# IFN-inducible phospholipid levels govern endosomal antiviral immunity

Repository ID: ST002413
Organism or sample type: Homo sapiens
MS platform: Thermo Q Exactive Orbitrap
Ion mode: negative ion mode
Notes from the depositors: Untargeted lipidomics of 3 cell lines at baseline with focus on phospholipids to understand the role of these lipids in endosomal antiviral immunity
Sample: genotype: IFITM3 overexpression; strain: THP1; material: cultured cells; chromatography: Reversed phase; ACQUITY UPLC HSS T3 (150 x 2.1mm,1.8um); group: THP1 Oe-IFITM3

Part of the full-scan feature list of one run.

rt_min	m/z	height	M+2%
11.26	893.4978	4.4e4	-
11.26	883.5788	4.4e4	-
11.26	983.5299	4.3e4	62
11.26	961.4799	4.2e4	-
11.26	935.4593	4.1e4	-
11.26	952.4812	2.5e4	-
11.26	977.4970	2.1e4	-
11.26	858.5918	1.9e4	-
11.26	1147.7138	1.5e4	-
11.26	1280.0017	1.3e4	-
11.26	567.3929	1.2e4	-
11.28	919.5104	6.1e4	-
11.28	796.5174	4.6e4	-
11.28	978.4935	3.0e4	-
11.28	854.5964	2.8e4	-
11.28	903.5654	2.7e4	-
11.28	1011.5461	2.6e4	-
11.28	1173.7295	2.0e4	-
11.28	527.2922	1.7e4	-
11.28	236.0968	1.7e4	-
11.28	730.5067	1.7e4	-
11.28	736.3475	1.6e4	-
11.28	1205.9652	1.5e4	-
11.28	919.6031	1.3e4	-
11.28	160.9733	1.3e4	-
11.28	1025.5590	1.3e4	-
11.28	213.0156	1.3e4	-
11.28	465.1294	1.2e4	-
11.30	712.4953	9.2e4	-
11.30	857.5600	3.1e4	-
11.30	495.3054	2.9e4	-
11.30	882.5862	2.5e4	-
11.30	411.3860	2.3e4	-
11.30	743.3931	1.3e4	-
11.30	583.3002	1.3e4	-
11.32	423.4223	3.1e4	-
11.32	758.5364	2.9e4	-
11.32	811.5292	2.9e4	-
11.32	962.4805	2.4e4	-
11.32	959.5294	2.0e4	-
11.32	1187.7463	2.0e4	-
11.32	807.5410	1.6e4	-
11.32	169.0867	1.6e4	-
11.32	535.3880	1.2e4	-
11.35	805.4806	8.2e4	-
11.35	464.1280	4.9e4	-
11.35	1189.7596	3.5e4	-
11.35	268.1929	1.4e4	-
11.35	587.5102	1.3e4	-
11.35	703.4175	1.1e4	-
11.37	762.5110	8.8e4	-
11.37	823.5379	8.0e4	-
11.37	899.5681	7.5e4	-
11.37	466.3042	3.2e4	-
11.37	439.3810	1.9e4	-
11.37	720.4850	1.6e4	-
11.37	1365.9805	1.5e4	-
11.37	1379.9959	1.3e4	-
11.39	588.3282	3.8e4	-
11.39	379.2824	3.0e4	-
11.39	393.2982	2.9e4	-
11.39	451.3115	2.6e4	-
11.39	937.5860	2.3e4	-
11.39	858.5159	1.8e4	-
11.39	683.3169	1.7e4	-
11.39	422.0814	1.1e4	-
11.42	327.1813	6.5e4	-
11.42	244.8979	6.0e4	-
11.42	1031.5080	1.7e4	-
11.42	722.4558	1.6e4	-
11.44	780.5212	7.9e4	-
11.44	734.4787	7.2e4	-
11.44	250.1456	1.9e4	-
11.44	183.1024	1.3e4	-
11.44	154.9467	1.1e4	-
11.46	786.5342	2.5e4	-
11.46	686.4795	1.5e4	-
11.49	714.5116	8.2e4	-
11.49	247.8932	3.8e4	-
11.49	1207.7743	2.8e4	-
11.49	934.5301	2.5e4	-
11.49	325.3125	1.4e4	-
11.49	222.9564	1.3e4	-
11.49	455.2520	1.1e4	-
11.51	396.1476	8.8e4	-
11.51	363.3284	6.5e4	-
11.51	772.5166	5.7e4	-
11.51	688.4949	3.9e4	-
11.51	341.2075	2.8e4	-
11.51	546.3953	2.1e4	-
11.51	171.8850	2.1e4	-
11.51	752.5521	2.0e4	-
11.51	1259.8064	2.0e4	-
11.51	846.5906	1.9e4	-
11.51	859.5763	1.8e4	-
11.51	174.8287	1.8e4	-
11.51	900.6025	1.5e4	-
11.53	464.3324	5.9e4	-
11.53	795.5402	4.1e4	-
11.53	995.5898	2.8e4	-
